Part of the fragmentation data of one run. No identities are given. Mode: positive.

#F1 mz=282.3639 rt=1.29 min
121.066	9
123.121	9
135.022	9
137.090	10
142.118	6
149.123	15
151.179	7
163.118	13
165.032	4
177.098	9
199.116	7
209.063	5
226.254	6
245.158	8
247.211	100
248.115	12
248.307	6
263.190	17
263.976	20
264.259	8
265.211	84
265.949	12

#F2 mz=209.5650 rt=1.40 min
109.130	5
117.013	27
123.068	53
135.047	48
139.084	19
149.063	38
158.990	9
163.016	22
163.187	21
163.965	46
165.013	100
165.141	23
181.174	3
189.838	3
190.038	10
191.069	74
192.084	21

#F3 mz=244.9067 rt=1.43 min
102.003	3
117.022	4
120.088	100
143.957	10
161.045	4
171.945	11
183.022	4
186.231	66
187.192	29
188.787	4
196.984	11
198.939	4
201.069	5
203.928	4
215.133	13
216.123	5
217.041	43
217.268	10
225.020	11
225.285	3
226.167	4
228.092	5

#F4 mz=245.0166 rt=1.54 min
112.116	7
112.990	4
120.062	98
123.026	4
144.081	6
147.063	8
169.981	3
171.104	4
172.092	5
186.208	100
187.122	6
190.835	4
197.104	9
201.032	4
201.997	3
215.112	16
215.950	4
216.155	4
217.088	48
224.985	10
228.041	5
242.866	9

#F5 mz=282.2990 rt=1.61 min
111.090	10
121.126	18
128.113	15
135.126	18
137.087	7
142.140	11
149.088	14
151.096	7
157.032	8
163.116	17
177.049	14
179.048	7
191.127	13
198.166	12
223.001	8
226.272	9
245.231	13
247.208	100
248.239	17
263.190	18
265.235	81
266.186	10

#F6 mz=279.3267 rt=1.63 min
121.143	15
131.053	8
157.043	63
158.088	12
167.027	7
170.007	10
171.101	36
171.984	9
183.178	8
202.898	9
205.055	19
208.121	12
221.031	19
233.949	11
235.189	9
235.973	9
243.135	12
261.173	17
263.139	19
264.016	100
264.188	8
264.959	13

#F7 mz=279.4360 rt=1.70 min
107.126	10
149.021	25
157.049	47
163.092	11
170.117	18
171.048	49
177.125	26
181.042	12
191.027	12
208.085	24
209.084	10
219.003	16
220.051	19
221.004	14
234.010	16
243.092	11
245.108	21
260.137	12
261.207	18
263.214	23
264.047	100
264.829	11

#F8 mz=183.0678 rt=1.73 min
121.147	27
125.056	26
137.029	26
138.990	33
139.928	12
141.902	74
143.924	4
159.017	5
162.896	15
163.181	26
163.858	51
164.214	20
164.977	32
166.958	7
175.178	100

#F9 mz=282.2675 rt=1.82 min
109.134	11
111.073	7
135.081	13
142.114	7
149.107	23
151.113	7
163.174	17
165.179	8
171.086	9
177.199	18
184.122	6
191.114	11
209.223	6
223.187	6
226.176	7
245.145	12
247.187	100
248.202	13
263.161	16
264.017	6
264.224	6
265.206	79

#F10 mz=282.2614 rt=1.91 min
107.142	7
111.047	14
121.107	8
123.101	10
135.076	11
137.109	10
149.118	13
150.024	6
153.142	7
163.123	10
167.093	5
170.037	6
177.188	11
191.139	7
205.080	6
245.256	13
247.212	100
248.282	10
263.218	28
264.147	9
265.199	95
266.212	15

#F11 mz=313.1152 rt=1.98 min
109.091	54
111.048	19
123.167	26
133.074	45
197.084	20
204.961	27
209.026	17
213.022	19
219.263	17
220.169	16
221.095	20
237.239	26
239.119	44
251.052	52
254.002	34
279.245	30
283.179	16
293.109	100
294.045	32
296.097	34
297.957	16
299.031	25

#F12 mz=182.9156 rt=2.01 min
118.958	9
137.022	39
139.990	25
141.943	60
142.990	12
150.897	33
154.898	8
159.824	100
160.005	12
163.057	79
163.200	26
164.175	2
164.959	12

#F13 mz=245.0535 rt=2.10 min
102.116	32
103.072	9
120.069	100
121.048	7
123.148	9
131.147	4
144.014	15
155.116	4
161.055	6
165.003	5
174.956	7
186.201	95
187.210	13
201.846	6
209.101	5
210.991	4
215.140	19
217.106	100
225.007	6
225.212	5
226.934	8
228.086	7

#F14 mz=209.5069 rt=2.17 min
104.989	3
107.021	3
122.962	19
133.035	5
136.958	6
142.022	11
147.897	5
149.065	11
151.115	36
158.991	8
159.182	13
163.059	19
165.054	16
167.020	18
177.103	22
181.088	21
188.999	18
191.077	100
191.805	11
192.057	20
206.942	6

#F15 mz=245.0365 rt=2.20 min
102.100	31
120.071	90
123.029	9
133.116	12
144.061	10
161.096	5
161.960	6
173.052	5
174.959	5
182.932	6
185.060	6
186.196	88
187.209	22
197.038	17
199.148	9
201.049	12
209.195	5
215.079	24
215.215	6
217.082	100
225.142	17
227.016	8

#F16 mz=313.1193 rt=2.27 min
123.004	99
135.142	31
147.050	33
151.159	24
169.050	27
172.151	45
209.077	35
219.172	31
221.197	27
237.183	100
247.907	32
251.049	26
254.973	35
257.246	74
266.967	51
269.054	32
275.835	25
280.053	41
281.148	26
292.899	29
294.160	31
294.897	30

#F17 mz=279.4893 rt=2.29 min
147.071	13
149.044	19
157.051	100
157.866	7
163.206	9
166.973	11
170.100	38
171.095	43
171.997	15
173.073	8
177.168	8
196.022	9
208.156	13
219.947	8
236.011	23
243.232	10
245.105	19
260.912	9
261.114	25
262.160	9
264.029	94
265.049	35

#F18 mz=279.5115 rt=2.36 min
112.011	7
123.031	11
148.981	6
157.042	60
158.084	6
170.055	6
171.060	51
172.115	13
176.992	9
189.108	10
191.243	8
207.960	6
208.202	8
222.988	5
233.085	7
233.991	13
238.022	7
243.940	5
245.118	6
263.120	10
264.050	100
265.021	9

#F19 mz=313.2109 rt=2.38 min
109.124	95
110.991	28
134.174	34
161.027	33
163.120	51
166.184	32
172.223	56
176.053	47
177.093	37
226.960	39
227.165	28
235.061	39
237.181	41
253.007	52
254.137	100
257.182	81
267.169	76
269.085	74
283.745	31
293.219	29
295.171	65
311.238	35

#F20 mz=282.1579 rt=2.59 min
109.087	10
110.964	6
121.054	15
123.103	10
135.063	17
149.105	17
151.142	5
153.025	9
156.100	6
156.955	7
163.178	16
165.137	8
177.084	18
179.129	6
191.233	6
198.195	5
245.212	12
247.207	100
248.184	15
263.192	24
264.138	12
265.188	78

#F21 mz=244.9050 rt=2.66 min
102.084	8
120.057	64
131.173	5
164.903	4
172.140	7
186.226	100
187.175	6
199.107	7
200.037	6
201.990	4
203.021	4
207.107	19
208.961	9
215.072	11
216.029	6
217.077	60
224.022	4
225.152	10
225.934	4
227.132	7
229.017	10
230.965	4

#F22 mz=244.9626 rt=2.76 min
102.058	9
120.050	100
131.004	5
144.037	19
154.053	8
161.112	6
165.077	12
172.036	8
182.928	11
184.090	7
186.192	82
187.116	7
194.965	6
196.963	14
201.099	7
215.068	13
217.127	70
224.973	8
225.177	5
226.048	16
226.935	6
228.089	7

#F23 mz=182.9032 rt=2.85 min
114.038	84
124.914	23
141.965	51
149.116	20
157.938	50
159.866	21
163.014	28
163.152	24
163.834	22
165.050	100
172.959	53
174.125	67

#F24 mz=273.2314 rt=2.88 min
130.052	4
143.060	21
144.069	100
145.063	8
184.834	2
187.130	2
215.237	3
225.103	2
226.098	3
226.927	5
227.921	6
228.219	4
245.141	4
253.106	6
255.116	40
256.073	47
257.153	5

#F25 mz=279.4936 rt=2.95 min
109.142	9
119.107	8
149.026	7
157.093	56
158.075	7
170.031	34
171.048	52
175.175	8
189.117	16
191.109	10
208.060	11
209.152	9
219.125	8
235.975	13
243.123	13
246.279	7
259.743	10
260.003	16
261.097	7
263.320	9
263.994	100
265.043	17

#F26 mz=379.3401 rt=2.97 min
129.116	51
195.093	61
239.866	35
253.210	67
265.916	43
268.039	100
278.012	58
280.930	35
289.022	77
290.901	56
295.147	35
296.913	39
310.241	38
316.884	48
319.106	37
332.067	36
333.899	100
334.950	36
342.803	36
357.025	37
361.919	70
362.990	46

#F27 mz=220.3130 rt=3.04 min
120.083	4
141.020	2
149.116	11
154.021	8
161.113	100
162.078	22
172.928	4
177.053	2
178.167	9
201.072	5
202.115	83
205.991	18

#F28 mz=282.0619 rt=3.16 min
107.108	7
109.093	10
123.090	17
125.101	6
128.023	7
135.120	24
139.076	11
149.157	11
150.165	5
153.134	11
165.099	5
177.165	9
178.171	5
191.135	10
198.126	5
212.252	6
247.177	100
262.006	9
263.180	24
264.182	5
265.232	69
266.206	7

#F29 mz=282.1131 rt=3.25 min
109.100	10
114.034	6
121.117	11
123.118	8
125.095	5
135.122	24
149.163	16
151.105	8
153.110	7
156.117	6
163.145	11
165.018	8
177.152	15
195.180	6
209.116	7
237.984	5
245.112	5
247.202	100
248.146	7
257.133	9
263.173	23
265.201	77

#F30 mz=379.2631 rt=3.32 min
136.049	28
156.959	19
171.071	27
209.028	20
240.085	19
248.102	49
252.125	18
265.928	21
268.023	100
268.194	21
331.178	21
334.123	26
335.166	21
338.149	36
340.779	18
343.048	20
356.272	21
357.847	17
360.367	32
361.097	47
361.888	58
363.293	25

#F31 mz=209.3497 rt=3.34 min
117.095	30
133.007	8
133.152	7
134.985	11
135.959	10
137.044	17
139.115	7
145.082	8
149.009	27
149.179	7
149.941	7
151.021	13
152.959	12
159.020	24
163.020	47
165.042	22
177.061	35
188.022	6
189.014	12
191.043	99
192.045	100
207.118	14

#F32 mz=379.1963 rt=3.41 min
125.085	30
133.147	34
159.166	46
195.072	44
203.053	29
251.184	46
253.151	29
264.021	52
283.241	70
311.772	32
317.014	62
332.053	47
333.933	39
335.896	35
336.936	100
342.961	72
352.140	36
356.803	33
359.806	31
360.138	28
361.080	40
375.187	39

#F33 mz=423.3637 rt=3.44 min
232.976	32
239.199	32
261.078	32
303.080	44
332.084	29
350.205	34
359.983	28
360.964	36
361.227	70
362.226	77
363.054	36
369.003	40
377.946	44
379.060	91
380.133	78
398.823	28
400.807	36
402.662	27
404.227	100
406.066	73
407.187	44
418.118	31

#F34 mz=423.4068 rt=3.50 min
192.928	24
244.120	28
333.204	24
335.000	30
361.098	26
363.006	30
365.112	38
373.459	22
376.976	37
379.128	100
381.019	22
386.937	23
387.163	36
388.379	23
393.190	30
401.325	27
404.055	21
404.418	49
405.027	35
405.221	38
407.197	29
417.778	22

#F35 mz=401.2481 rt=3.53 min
133.051	100
145.051	56
147.079	13
151.073	6
163.085	18
177.076	54
189.056	30
195.098	35
207.077	30
215.115	17
221.071	5
232.989	6
239.045	23
251.115	46
295.132	40
313.120	60
314.133	8
339.127	15
357.147	59
358.182	7
382.015	7
383.256	15

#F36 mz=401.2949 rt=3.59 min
133.043	100
145.034	43
146.083	6
147.066	21
151.054	14
162.968	6
171.064	11
177.034	36
189.062	33
195.100	33
207.039	32
215.072	21
221.060	10
239.120	12
251.072	38
269.139	5
283.174	6
295.096	36
313.147	54
339.162	14
357.165	48
383.056	10

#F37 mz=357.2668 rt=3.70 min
101.141	11
133.047	100
134.046	12
145.055	57
151.107	9
163.074	15
174.944	8
189.043	16
193.031	8
195.105	10
203.049	8
207.089	20
215.144	23
217.180	24
251.089	21
269.035	17
278.147	8
284.866	7
295.026	11
313.122	10
339.226	28
340.039	10

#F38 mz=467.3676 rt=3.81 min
242.011	30
261.126	10
273.044	33
296.022	11
317.117	17
334.032	18
345.118	11
345.894	12
362.960	14
381.051	10
381.820	33
382.803	11
406.152	11
409.178	13
418.944	18
423.181	100
424.162	14
447.102	17
448.271	54
448.958	19
450.866	10
451.772	10

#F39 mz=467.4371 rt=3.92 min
211.084	8
217.085	7
242.928	9
271.084	7
295.740	6
329.272	14
331.178	10
334.272	7
335.137	10
356.334	8
379.178	15
379.835	18
380.067	7
405.252	49
421.005	13
423.199	100
424.187	28
425.116	14
429.522	7
447.102	6
449.928	8
453.053	8

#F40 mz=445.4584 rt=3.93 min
133.074	96
145.094	61
163.041	11
171.036	18
177.074	70
189.046	64
195.075	35
207.130	39
215.066	26
221.089	14
239.095	35
251.085	50
252.060	12
295.080	47
313.179	14
339.145	57
357.140	100
358.105	12
383.187	18
401.211	94
402.187	17
427.302	14

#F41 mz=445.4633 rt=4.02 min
133.057	100
145.100	46
171.081	11
177.037	83
189.082	40
195.086	35
207.005	24
215.044	36
221.130	26
233.043	13
236.002	10
239.184	49
251.122	62
259.080	11
283.079	11
295.043	33
339.070	28
339.257	16
357.146	47
383.219	15
401.203	90
427.229	26

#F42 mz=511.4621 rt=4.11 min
154.115	11
213.022	11
216.991	18
257.071	9
261.116	9
292.928	14
300.928	9
305.162	12
361.235	6
377.084	6
379.222	18
381.147	10
405.204	28
406.212	17
423.071	46
467.161	100
468.177	26
492.154	20
492.281	9
493.178	8
494.202	10
495.146	6

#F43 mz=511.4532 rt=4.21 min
179.116	28
192.954	15
195.897	8
230.053	16
259.176	33
286.147	8
287.116	9
317.241	31
319.209	15
339.115	8
349.272	12
379.180	18
380.366	6
405.211	30
423.232	55
448.089	10
449.260	43
467.213	100
468.156	58
469.211	28
469.993	7
493.220	40

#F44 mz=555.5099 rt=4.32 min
274.146	5
301.240	6
307.022	12
317.052	6
317.930	6
361.270	13
389.116	5
395.116	6
406.173	7
410.460	5
421.210	8
423.101	10
449.108	20
450.022	12
467.263	21
493.153	21
494.397	11
511.218	100
512.221	67
520.803	10
536.270	15
537.248	12

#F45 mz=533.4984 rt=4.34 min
171.008	16
177.055	100
189.072	34
195.132	33
207.077	16
215.117	76
220.988	16
232.840	11
239.121	73
251.036	19
264.962	14
283.112	79
295.131	39
327.156	12
339.133	33
383.199	49
401.068	15
427.164	37
445.154	76
489.142	54
489.321	38
515.200	13

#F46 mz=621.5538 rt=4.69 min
176.846	19
177.112	32
215.076	31
239.053	47
264.925	20
283.175	40
295.097	25
327.109	20
339.150	31
371.214	47
383.052	30
383.210	21
427.195	92
470.772	23
471.107	26
489.230	27
515.221	30
520.929	34
533.163	100
577.264	45
579.141	33
603.189	48

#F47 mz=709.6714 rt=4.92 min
195.084	27
221.007	57
239.928	29
265.107	48
283.089	100
327.148	28
339.139	32
371.019	33
427.174	57
471.322	42
512.116	35
515.152	54
533.252	31
560.426	40
577.307	29
585.928	30
621.097	53
644.813	28
660.861	40
665.062	37
665.260	37
690.943	30

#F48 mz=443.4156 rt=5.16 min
133.072	68
177.076	100
192.105	37
195.032	25
214.082	58
221.016	40
236.090	84
239.118	37
258.137	56
283.136	47
295.054	25
327.143	59
339.130	50
371.174	68
383.158	31
399.185	47
399.725	34
415.270	60
421.148	62
421.708	26
424.085	24
427.144	29

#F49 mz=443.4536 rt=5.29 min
133.078	100
177.027	68
192.046	43
195.041	27
214.061	35
236.073	81
258.107	37
264.891	30
283.079	30
327.161	40
371.189	39
379.021	38
380.132	27
399.190	39
407.064	50
415.274	40
421.252	43
424.096	30
425.210	75
426.144	46
427.253	67
433.214	68

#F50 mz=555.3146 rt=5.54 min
184.030	35
351.836	25
385.295	26
399.174	23
418.848	20
423.238	17
464.928	19
467.122	22
471.112	17
479.743	24
491.915	19
493.190	27
511.209	100
513.163	19
513.585	24
522.207	17
523.650	18
535.083	18
536.139	92
537.029	31
537.244	26
538.113	52

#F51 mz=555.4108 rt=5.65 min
171.046	32
313.209	33
361.113	57
365.117	32
373.147	36
388.054	34
393.093	32
409.809	40
423.834	42
455.251	43
456.228	45
482.147	33
493.193	30
494.684	31
510.094	32
510.940	49
511.208	100
524.117	31
530.147	29
532.710	55
537.127	62
538.224	72

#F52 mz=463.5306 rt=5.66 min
207.963	16
249.897	8
275.972	15
290.946	8
291.998	15
293.958	11
309.029	15
318.001	34
318.991	7
319.995	10
336.013	94
337.033	19
337.998	44
400.007	10
418.058	40
419.060	7
420.042	16
436.044	83
437.010	19
438.051	28
445.195	100
446.153	18

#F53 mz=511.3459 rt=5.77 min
245.053	65
378.025	29
385.175	24
402.992	22
405.063	31
411.073	25
423.164	32
424.205	22
437.140	23
449.152	49
450.106	33
458.177	36
459.273	24
467.253	27
473.893	35
474.104	28
476.187	98
492.229	100
492.937	25
493.197	60
494.178	75
495.174	33

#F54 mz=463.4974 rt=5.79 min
207.928	4
249.977	6
308.965	20
311.006	11
318.026	10
319.026	6
335.980	54
336.996	7
337.944	27
417.937	5
419.031	3
420.036	4
430.195	4
436.066	26
437.065	9
438.031	10
444.161	3
445.213	100
446.235	20
447.199	9
454.181	10
454.674	4

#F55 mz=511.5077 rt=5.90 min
172.103	8
326.085	7
351.053	6
353.164	8
366.272	10
412.041	8
431.142	7
441.314	6
448.046	6
455.213	9
458.173	32
467.206	13
476.190	100
477.231	9
480.929	6
491.024	6
492.199	20
493.141	32
493.743	7
494.205	50
495.141	22
500.428	6

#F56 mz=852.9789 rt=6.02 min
380.300	4
398.311	24
399.375	5
560.310	2
706.407	100
707.395	47
708.359	8

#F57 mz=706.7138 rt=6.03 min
368.379	2
380.371	11
398.304	41
399.290	13
399.414	2
560.362	100
561.352	35
562.312	8

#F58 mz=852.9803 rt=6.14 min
380.243	3
398.339	19
399.283	5
560.412	3
706.431	100
707.396	45
708.402	9
850.427	2

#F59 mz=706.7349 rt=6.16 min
366.323	4
380.329	17
398.314	50
399.268	13
560.339	100
561.349	48
562.407	10
600.413	4
634.943	4
641.575	4
659.372	3
663.345	4
664.992	3
669.093	4
676.856	6
685.819	4
687.042	4
687.488	5
688.051	4
688.314	7
689.151	10
689.515	4

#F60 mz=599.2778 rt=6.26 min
184.021	38
258.991	15
341.078	20
390.044	14
392.163	27
449.121	26
467.104	23
478.230	24
484.097	16
511.220	17
513.200	16
526.318	15
534.068	21
537.194	15
555.269	100
556.210	21
560.174	15
577.833	17
579.211	26
580.068	38
580.308	21
581.215	35

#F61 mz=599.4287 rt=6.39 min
338.053	29
405.210	27
423.089	43
450.141	24
467.438	27
493.303	24
516.149	29
528.460	21
535.143	22
538.001	26
543.430	24
550.374	22
553.488	21
555.239	100
556.201	27
557.213	24
561.202	21
570.337	26
579.243	81
580.043	37
580.262	63
581.146	86

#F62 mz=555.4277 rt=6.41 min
421.092	30
423.189	49
449.207	24
487.574	25
491.149	34
493.169	61
502.165	26
507.867	31
511.253	89
519.068	31
520.193	27
521.169	24
522.319	33
534.553	35
536.243	100
537.156	88
537.694	40
538.151	67
538.910	25
539.302	43
546.221	53
548.179	35

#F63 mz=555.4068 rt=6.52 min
346.048	30
374.062	19
379.036	21
392.183	19
399.272	22
423.228	22
451.334	23
457.099	25
475.239	23
477.101	20
480.213	28
493.082	27
494.241	64
507.320	33
511.271	100
512.265	27
519.188	24
521.175	20
531.650	24
536.194	53
538.210	61
553.290	20

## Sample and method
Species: Fungi
MS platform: amaZon X
Preparation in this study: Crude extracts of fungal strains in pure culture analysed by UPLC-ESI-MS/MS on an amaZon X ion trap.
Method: UPLC-ESI-MS/MS, amaZon X
Setting: root endosphere isolate
Material: crude extract of pure fungal culture
Project: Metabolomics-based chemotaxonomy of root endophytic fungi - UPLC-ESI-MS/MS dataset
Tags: Endophytes, Fungi
Accession: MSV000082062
